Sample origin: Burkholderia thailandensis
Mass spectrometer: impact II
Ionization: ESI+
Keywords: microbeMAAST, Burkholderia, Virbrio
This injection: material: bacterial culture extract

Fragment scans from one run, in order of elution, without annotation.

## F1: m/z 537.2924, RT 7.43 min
70.0646[9],
116.0704[6],
122.0597[6],
134.0815[9],
152.0915[6],
167.1427[5],
176.0347[4],
182.1168[6],
229.1553[5],
235.0821[6],
277.1133[5],
283.1303[10],
352.1119[4],
357.1411[4],
369.1425[5],
535.2762[7],
537.2905[100]

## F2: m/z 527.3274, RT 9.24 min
256.1693[100],
257.1727[16],
272.1642[56],
273.1680[9]

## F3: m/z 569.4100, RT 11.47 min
284.2004[100],
285.2038[22],
286.2159[69],
287.2197[10]

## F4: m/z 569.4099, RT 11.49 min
284.2004[100],
285.2037[22],
286.2159[88],
287.2195[13]

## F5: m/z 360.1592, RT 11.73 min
231.0825[5],
259.0764[8],
317.1066[29],
318.1108[10],
360.1611[100]

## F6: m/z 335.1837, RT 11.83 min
117.0712[8],
119.0867[5],
129.0697[5],
143.0853[6],
147.0816[7],
318.0595[20],
319.0650[19],
335.1841[100]

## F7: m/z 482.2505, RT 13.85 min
146.0602[6],
162.0915[17],
228.0632[5],
276.1963[7],
292.1917[9],
300.0842[8],
482.2513[100]

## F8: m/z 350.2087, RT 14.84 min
131.0017[9],
350.2084[100]

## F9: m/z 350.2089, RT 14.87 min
131.0027[3],
313.2070[2],
313.2742[2],
350.2092[100]

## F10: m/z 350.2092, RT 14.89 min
131.0017[1],
350.2094[100]

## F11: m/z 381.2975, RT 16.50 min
379.2436[4],
381.2979[100]

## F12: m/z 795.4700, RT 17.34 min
300.1972[100],
301.2002[21],
302.2041[2],
795.4694[26]

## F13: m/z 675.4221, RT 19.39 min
137.0687[2],
673.5471[3],
675.4212[100]

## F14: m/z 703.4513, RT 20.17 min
137.0679[4],
563.5029[6],
703.4531[100]

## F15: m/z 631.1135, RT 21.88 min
631.1119[100]

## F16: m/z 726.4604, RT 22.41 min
685.4347[100],
686.4381[42],
687.4413[10]

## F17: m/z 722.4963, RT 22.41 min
439.2049[10],
495.2672[41],
496.2698[13],
551.3289[19],
552.3322[7],
663.4520[48],
664.4570[23],
665.4636[4],
685.4340[100],
686.4382[36]

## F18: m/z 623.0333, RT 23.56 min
186.9640[8],
269.9390[13],
289.9441[12],
290.9292[16],
311.9476[8],
329.9579[9],
331.9547[25],
351.9608[17],
393.9714[35],
413.9773[28],
415.9738[28],
455.9884[34],
457.9832[11],
475.9946[28],
477.9906[44],
540.0062[70],
558.0186[29],
623.0323[100]

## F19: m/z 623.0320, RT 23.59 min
125.9917[11],
287.9475[13],
289.9435[14],
290.9283[13],
291.9384[15],
331.9546[26],
351.9624[15],
353.9592[13],
393.9706[52],
395.9653[11],
413.9761[24],
415.9734[21],
455.9893[35],
475.9944[44],
477.9889[54],
540.0063[81],
558.0172[35],
623.0322[100]

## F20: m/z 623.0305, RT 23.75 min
125.9916[8],
269.9372[10],
287.9474[12],
289.9434[19],
290.9286[13],
329.9597[9],
331.9550[27],
393.9716[40],
413.9781[33],
415.9736[26],
455.9885[31],
475.9942[30],
477.9900[54],
540.0068[85],
558.0177[32],
623.0327[100]

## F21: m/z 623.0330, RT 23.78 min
125.9917[10],
269.9374[14],
289.9442[19],
290.9284[12],
291.9404[13],
331.9552[26],
351.9626[21],
373.9652[11],
393.9716[33],
413.9775[22],
415.9723[23],
455.9877[30],
475.9952[31],
477.9917[41],
540.0071[73],
541.0095[10],
558.0163[29],
623.0319[100]
